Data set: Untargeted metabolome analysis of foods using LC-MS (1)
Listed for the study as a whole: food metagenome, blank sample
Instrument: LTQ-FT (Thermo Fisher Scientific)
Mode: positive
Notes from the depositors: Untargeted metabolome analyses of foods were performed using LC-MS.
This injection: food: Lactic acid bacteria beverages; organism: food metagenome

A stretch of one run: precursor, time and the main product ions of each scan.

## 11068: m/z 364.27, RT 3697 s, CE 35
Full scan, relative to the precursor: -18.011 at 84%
strong (>30%): 305.2540 328.8917 346.1788 347.1207
medium (5-30%): 152.8749 154.8655 181.1044 185.0667 197.0585 203.1827 206.1445 215.0641 225.8284 241.0085 266.2856 268.8439 275.3425 278.1519 285.2211 297.2774 303.1575 311.2053 315.2614 319.1371 335.1097 354.9021
weak (<5%): 139.0609 273.8524 295.2156

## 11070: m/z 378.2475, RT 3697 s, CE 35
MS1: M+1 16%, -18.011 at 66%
strong (>30%): 144.9829 193.2067 206.9250 288.0890 290.9701 297.1088 343.0146 360.2502 361.1342
medium (5-30%): 122.8905 126.0225 135.1687 140.9585 157.0177 167.1594 183.1823 197.1283 203.1951 213.1738 227.1575 231.0584 233.0733 234.1007 255.3159 262.8856 267.2405 271.0995 279.1078 282.3323 289.3484 292.1592 310.3305 321.2754 325.1339 347.3380 361.7444

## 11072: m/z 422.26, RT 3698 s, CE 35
strong (>30%): 261.0899 283.0339 293.2698 355.0895 355.8183 384.2830 387.0671 403.4018 404.1557 405.0840
medium (5-30%): 131.0919 209.1377 238.9200 249.1072 255.0066 257.1508 266.1824 273.0191 279.1957 288.2900 298.2054 309.3465 333.3876 339.1789 351.1550 358.3279 359.2189 365.8760 372.3511 373.0839 378.3559 386.0033 390.6539 391.2555 393.2890 413.9482

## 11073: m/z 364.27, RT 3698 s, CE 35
strong (>30%): 305.1984 346.1591 347.1981
medium (5-30%): 103.8904 139.1683 156.8852 177.9562 185.1116 191.0200 203.0689 236.7396 238.9082 250.9278 263.2763 273.7537 276.2318 280.7759 284.6887 307.1118 315.1302 328.8204 334.9831 355.3473
weak (<5%): 165.0992 168.9965 187.0015 188.8846 197.1305 256.9296 264.8212 278.6917 296.2598 317.2193 333.1844 334.2184 336.3138

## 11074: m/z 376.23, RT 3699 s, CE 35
strong (>30%): 327.1274 341.1489 358.1367 359.0585
medium (5-30%): 108.9840 149.0485 183.0719 220.7616 224.8810 245.7702 249.0506 264.1144 286.8811 291.3650 295.2869 305.3000 307.2909 309.1650 313.1344 324.7321 330.0479 335.2843 344.9973 345.7726
weak (<5%): 117.0442 154.9349 165.1207 189.1525 190.9974 197.1976 198.1628 226.2371 275.1136 280.8054 331.3279 348.3645

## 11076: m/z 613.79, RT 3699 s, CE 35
strong (>30%): 409.0742 437.4330 440.7064 451.7078 483.4258 524.8864 531.1953 595.0514 596.5581
medium (5-30%): 182.9955 205.2074 261.0486 383.2354 397.3624 522.9835 526.2842 553.9974 577.2808 584.6187 604.7313

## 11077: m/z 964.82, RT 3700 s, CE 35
strong (>30%): 901.7525

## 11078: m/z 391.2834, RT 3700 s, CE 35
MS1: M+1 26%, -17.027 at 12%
strong (>30%): 148.9219 150.0049 166.8521 280.0453 314.9939 343.1345 374.4303 375.2807
medium (5-30%): 120.9632 123.1355 125.1044 133.0330 157.0919 167.8241 169.0563 171.1447 181.2045 205.8778 206.9861 215.2349 221.2309 223.1129 259.2784 261.2805 262.1106 268.7822 279.1688 297.3387 299.1944 308.9624 311.2242 324.3633 325.3164 329.3543 357.2843 360.3842

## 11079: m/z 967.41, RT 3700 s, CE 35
strong (>30%): 842.6470 862.1950 876.1462 907.6795 909.8392 936.4780 949.2859
medium (5-30%): 793.4007 950.1841

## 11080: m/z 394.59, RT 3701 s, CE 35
strong (>30%): 376.1768 377.3957
medium (5-30%): 167.1799 169.0113 234.1277 237.0513 253.2289 266.2193 274.1487 327.3406 335.2078 337.1726 341.3959 345.0451 358.8116 361.2649 380.2933
weak (<5%): 132.9645 144.1719 158.9056 171.0120 173.1621 204.0784 247.2686 281.1827 306.9825 309.2684 319.1120 325.2721 331.0715 336.1773 352.6798 360.3588 367.2789 373.9408 385.6823

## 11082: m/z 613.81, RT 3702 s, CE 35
strong (>30%): 333.3532 353.2773 395.9044 433.2319 500.2614 526.1680 555.4964 584.8459 595.4161 596.3038 604.6036
medium (5-30%): 219.0764 287.3424 305.1077 309.2582 383.4094 413.1813 426.2257 467.4271 533.2764 541.5585 553.2488 560.6303 565.5577 568.7222 576.5931 578.2537

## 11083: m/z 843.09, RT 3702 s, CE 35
strong (>30%): 488.2969 569.2027 797.5891 827.0003
medium (5-30%): 493.9454 523.0917 661.8066 747.2742

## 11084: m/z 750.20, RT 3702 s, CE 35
strong (>30%): 377.3978 582.1153 684.5340 723.4896 728.5120
medium (5-30%): 306.1028 607.3552

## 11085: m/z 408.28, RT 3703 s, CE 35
strong (>30%): 359.0815 372.2602 390.1656 390.9917
medium (5-30%): 123.0602 145.0271 148.0810 167.1082 182.9317 190.9285 197.0968 218.1228 225.0654 243.1306 263.1016 265.0845 267.2306 270.7129 273.2504 281.0713 282.7184 297.3585 300.0842 300.8159 317.9483 323.1202 325.1366 341.3792 346.3578 349.1525 355.0172 357.1522 363.0329 375.9918
weak (<5%): 137.1521 286.0494

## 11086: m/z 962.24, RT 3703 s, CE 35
strong (>30%): 437.8228 672.3788 807.6707 924.6628

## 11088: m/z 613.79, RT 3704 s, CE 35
strong (>30%): 595.1868
medium (5-30%): 300.7356 323.2934 325.3343 377.2108 439.2390 451.2401 490.5942 493.2561 515.0553 538.8436 567.2004 595.7919 599.9378
weak (<5%): 367.2723 425.3104 470.1581 521.1447 569.3571 577.0397 596.4858

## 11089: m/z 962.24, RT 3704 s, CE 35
strong (>30%): 809.8376 938.2138
medium (5-30%): 718.7530 796.5524 921.5955 943.1404

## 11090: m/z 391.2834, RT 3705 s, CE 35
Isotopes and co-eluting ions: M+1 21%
strong (>30%): 148.8908 149.9272 279.9344 343.3335 357.0586 374.3989
medium (5-30%): 112.8968 135.0069 165.0698 166.8174 167.9520 169.0002 193.1485 229.0648 230.2711 242.8735 261.7097 267.2378 278.9447 288.2234 303.1503 305.2256 309.3036 313.1413 317.7378 325.2329 334.3831 352.1852 360.1511 360.9207 369.6530 375.0472
weak (<5%): 194.7878 215.1205 240.8537 300.2638

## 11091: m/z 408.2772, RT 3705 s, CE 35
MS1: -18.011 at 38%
strong (>30%): 341.3727 359.3017 391.4444
medium (5-30%): 129.0531 131.0107 133.0638 134.9855 149.1794 150.9113 155.0643 171.0435 180.9895 251.0817 262.9633 283.2285 308.9602 313.3336 316.3342 325.2959 327.1255 348.2325 349.3804 350.2693 373.1107 376.8993 390.2652 400.0795
weak (<5%): 187.1094 269.2744 274.2048 334.1509

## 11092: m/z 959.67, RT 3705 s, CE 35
strong (>30%): 760.0043 793.5898 850.9167 854.8990 874.3914
medium (5-30%): 644.7828 817.5699 937.6514 941.9308

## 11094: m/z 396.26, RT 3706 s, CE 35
strong (>30%): 335.3552 378.2447
medium (5-30%): 130.9947 161.0984 171.1291 189.0782 239.0336 253.2843 265.2052 301.3217 318.7761 321.9865 342.9909 350.3528 355.2452 360.8250 363.7426 366.0542 379.3049 381.4524 389.7954
weak (<5%): 139.1456 164.1143 281.1476 339.7402

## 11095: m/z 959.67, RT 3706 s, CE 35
strong (>30%): 717.3349 836.6931 884.3412 902.6070

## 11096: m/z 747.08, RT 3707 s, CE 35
strong (>30%): 218.1383 443.0012 477.2783 489.3060 584.8610 672.8753 675.0486 702.4490 703.2972 711.2094
medium (5-30%): 439.2374 501.5573 600.9145 607.0483 729.4189

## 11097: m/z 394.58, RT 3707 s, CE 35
strong (>30%): 193.1714 335.1852 376.3141 377.3343
medium (5-30%): 167.1695 171.2220 182.1756 241.2049 244.9787 253.1773 267.2056 296.0654 315.0223 321.3503 331.9066 337.2291 344.7102 349.2940 363.3607
weak (<5%): 351.2845

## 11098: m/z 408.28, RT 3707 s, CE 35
strong (>30%): 332.6917 358.9919 390.6652 391.3318
medium (5-30%): 126.9717 153.1524 181.0932 183.1426 189.0924 190.9344 235.2477 287.3004 308.2201 313.3003 321.1857 341.2527 343.2261 345.1327 346.2139 348.2824 357.6978 364.4023 372.3683 373.3800 380.4145 385.2254 389.9146 398.7546
weak (<5%): 361.8241 367.0704

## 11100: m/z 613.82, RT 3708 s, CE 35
strong (>30%): 501.6580 599.9429
medium (5-30%): 551.1052 559.3312 576.5168 578.2090 595.2433 604.4156

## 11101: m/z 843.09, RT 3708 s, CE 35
strong (>30%): 385.7701 823.7024 828.6132
medium (5-30%): 562.0543 615.1055 764.4162 771.2408 815.5684 836.6404

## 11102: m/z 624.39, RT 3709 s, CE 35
strong (>30%): 282.2874 428.6721 552.2215 605.8952 606.7789
medium (5-30%): 408.4502 409.1166 425.4906 426.3501 444.1871 462.2816 462.9317 491.9420 541.2664 553.4132

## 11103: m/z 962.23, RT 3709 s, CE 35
strong (>30%): 793.2107 920.6612 923.1722 931.3728
medium (5-30%): 597.2875 627.4579

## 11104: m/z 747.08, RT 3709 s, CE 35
strong (>30%): 433.1030 435.8436 531.4464 574.3674 718.7173
medium (5-30%): 339.3089 429.4260 569.4781 610.2410 686.9061 731.5177

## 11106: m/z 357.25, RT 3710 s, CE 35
strong (>30%): 339.3903
medium (5-30%): 245.2014 320.9561
weak (<5%): 161.0278 169.0013 229.1899 268.9906 281.2084 303.0080 308.2780 316.1129 329.1817 343.3004

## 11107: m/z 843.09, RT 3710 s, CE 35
strong (>30%): 663.8947 825.7092
medium (5-30%): 718.3325

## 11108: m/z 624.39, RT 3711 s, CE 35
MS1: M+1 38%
strong (>30%): 264.2472 282.3463 300.2333 409.3414 444.3474 606.3482
medium (5-30%): 390.9530 400.1718 462.3881 539.0684 591.4960 604.8129
weak (<5%): 264.8482 324.9465 353.9694 391.6545 408.2308 414.3399 425.9940 426.7242 504.5457 564.4827 570.7408 578.0733 588.4801 610.7368

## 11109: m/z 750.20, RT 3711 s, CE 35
strong (>30%): 295.0096 343.0526 466.3554 731.5214 732.3736 732.9766

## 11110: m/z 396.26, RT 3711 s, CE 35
strong (>30%): 378.2704
medium (5-30%): 122.8986 125.0638 154.9553 180.7934 249.2979 254.2885 281.2173 305.9401 334.3666 335.8165 337.0659 346.9480 351.1792 374.2000 379.2812
weak (<5%): 161.1521 173.1716 230.0458 257.1002 274.8995 289.2285 326.8741 354.6999 365.2204

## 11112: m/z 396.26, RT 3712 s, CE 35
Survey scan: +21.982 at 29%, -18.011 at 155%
strong (>30%): 378.2719
medium (5-30%): 181.8916 225.1677 253.2643 295.2216 320.1952 329.2198 359.9219 363.1882 379.3916
weak (<5%): 222.8468 351.1718 364.1994

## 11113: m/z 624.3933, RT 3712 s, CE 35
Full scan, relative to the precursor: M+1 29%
strong (>30%): 300.3494 342.9860 535.1114 606.1876 606.8005
medium (5-30%): 361.1866 381.0469 408.5016 444.3982 516.2868 532.5298 588.5992 597.9150

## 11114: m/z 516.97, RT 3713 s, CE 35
strong (>30%): 221.1334 227.9688 280.9736 337.3048 343.4258 369.2383 383.0759 393.4648 427.1772 480.8600 485.1163 498.2968 499.0901
medium (5-30%): 197.0370 208.1724 211.2340 298.9334 306.1345 342.1043 430.7332 441.1097 443.4574 457.0678 458.1802 467.5062 488.7413 512.3492

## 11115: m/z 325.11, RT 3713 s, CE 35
strong (>30%): 268.1605 269.2239
medium (5-30%): 212.0752 289.0255 307.2094
weak (<5%): 213.1752

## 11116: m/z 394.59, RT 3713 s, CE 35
strong (>30%): 123.1424 195.1008 301.3353 315.1075 327.2768 363.4047 377.3082 380.7083
medium (5-30%): 224.1097 247.1715 293.1933 322.3941 359.3680 376.1422
